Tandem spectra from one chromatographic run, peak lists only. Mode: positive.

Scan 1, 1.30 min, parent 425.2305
"Ion m/z","rel_int"
"85.029","5"
"133.063","28"
"141.093","5"
"149.023","28"
"159.020","30"
"177.045","6"
"195.017","6"
"195.051","5"
"205.089","5"
"209.079","6"
"211.046","5"
"215.081","13"
"219.055","7"
"237.069","7"
"237.097","3"
"249.111","4"
"274.273","100"
"279.096","15"
"279.162","6"
"291.160","10"
"309.164","7"
"371.197","82"

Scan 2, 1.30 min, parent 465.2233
"Ion m/z","rel_int"
"133.065","25"
"149.022","19"
"159.019","20"
"159.113","5"
"177.042","4"
"195.018","7"
"205.078","5"
"215.080","6"
"219.053","4"
"219.092","5"
"237.062","6"
"274.274","100"
"279.096","19"
"291.155","10"
"371.199","81"
"402.350","4"
"405.164","14"
"405.183","4"
"424.349","4"
"425.346","53"
"447.352","8"
"465.224","69"

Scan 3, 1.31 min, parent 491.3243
"Ion m/z","rel_int"
"124.999","5"
"159.019","3"
"184.072","53"
"215.082","3"
"256.260","3"
"258.110","3"
"274.273","30"
"279.092","4"
"291.157","3"
"299.255","3"
"371.197","30"
"405.168","14"
"425.340","17"
"429.335","3"
"448.163","4"
"464.313","8"
"465.222","41"
"465.363","3"
"482.200","18"
"482.322","100"
"482.399","6"
"491.323","21"

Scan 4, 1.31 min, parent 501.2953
"Ion m/z","rel_int"
"59.063","17"
"184.072","43"
"274.271","5"
"371.199","6"
"405.166","3"
"425.341","3"
"465.224","9"
"476.311","5"
"476.330","2"
"482.321","26"
"491.318","11"
"494.323","100"
"501.292","13"

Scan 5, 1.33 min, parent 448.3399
"Ion m/z","rel_int"
"223.047","2"
"243.017","3"
"319.040","3"
"375.114","9"
"413.302","2"
"424.308","2"
"424.341","100"
"431.174","38"
"431.213","2"
"448.340","16"

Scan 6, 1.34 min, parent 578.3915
"Ion m/z","rel_int"
"124.999","4"
"184.073","75"
"337.274","3"
"502.328","14"
"520.339","100"
"578.392","4"

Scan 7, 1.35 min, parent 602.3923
"Ion m/z","rel_int"
"184.073","18"
"502.327","13"
"520.337","100"
"523.221","6"
"544.337","25"
"561.270","2"
"578.391","6"
"582.293","25"
"602.390","4"

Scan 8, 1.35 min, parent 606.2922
"Ion m/z","rel_int"
"184.072","18"
"502.326","14"
"520.337","100"
"523.221","6"
"526.324","3"
"544.338","40"
"561.268","3"
"578.398","7"
"582.294","24"
"602.329","9"
"602.384","4"
"602.403","3"
"606.286","5"

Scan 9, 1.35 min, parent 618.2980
"Ion m/z","rel_int"
"184.071","10"
"337.207","3"
"337.265","3"
"451.159","4"
"497.195","2"
"502.259","4"
"502.326","13"
"520.338","100"
"523.216","9"
"526.327","3"
"542.311","3"
"544.339","46"
"558.283","11"
"561.267","3"
"578.383","3"
"578.412","3"
"582.295","30"
"602.330","9"
"602.386","6"
"606.294","5"
"606.321","2"
"618.305","49"

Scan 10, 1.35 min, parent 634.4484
"Ion m/z","rel_int"
"184.074","4"
"291.231","3"
"337.201","6"
"451.162","5"
"473.197","6"
"499.214","4"
"502.261","6"
"502.320","4"
"502.335","7"
"520.339","100"
"523.215","7"
"544.335","42"
"558.278","16"
"578.399","6"
"582.290","25"
"602.325","13"
"602.390","9"
"606.297","5"
"617.435","5"
"618.174","5"
"618.302","75"
"634.451","46"

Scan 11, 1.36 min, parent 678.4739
"Ion m/z","rel_int"
"133.087","8"
"177.113","5"
"184.073","7"
"291.228","9"
"337.208","8"
"499.224","5"
"502.262","13"
"502.331","16"
"520.339","100"
"523.214","7"
"544.336","54"
"558.280","16"
"578.388","6"
"582.296","31"
"602.324","14"
"602.392","7"
"617.422","15"
"618.181","13"
"618.303","86"
"634.450","87"
"661.451","12"
"678.478","80"

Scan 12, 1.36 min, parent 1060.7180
"Ion m/z","rel_int"
"184.072","8"
"291.230","9"
"473.200","5"
"502.258","7"
"502.324","9"
"520.340","96"
"542.320","54"
"544.340","39"
"547.216","5"
"558.287","12"
"566.324","7"
"582.298","28"
"602.328","13"
"602.395","8"
"606.302","5"
"617.422","21"
"618.179","18"
"618.306","88"
"634.453","65"
"661.450","16"
"678.477","100"
"1060.719","29"

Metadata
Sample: run type: pooled QC
Data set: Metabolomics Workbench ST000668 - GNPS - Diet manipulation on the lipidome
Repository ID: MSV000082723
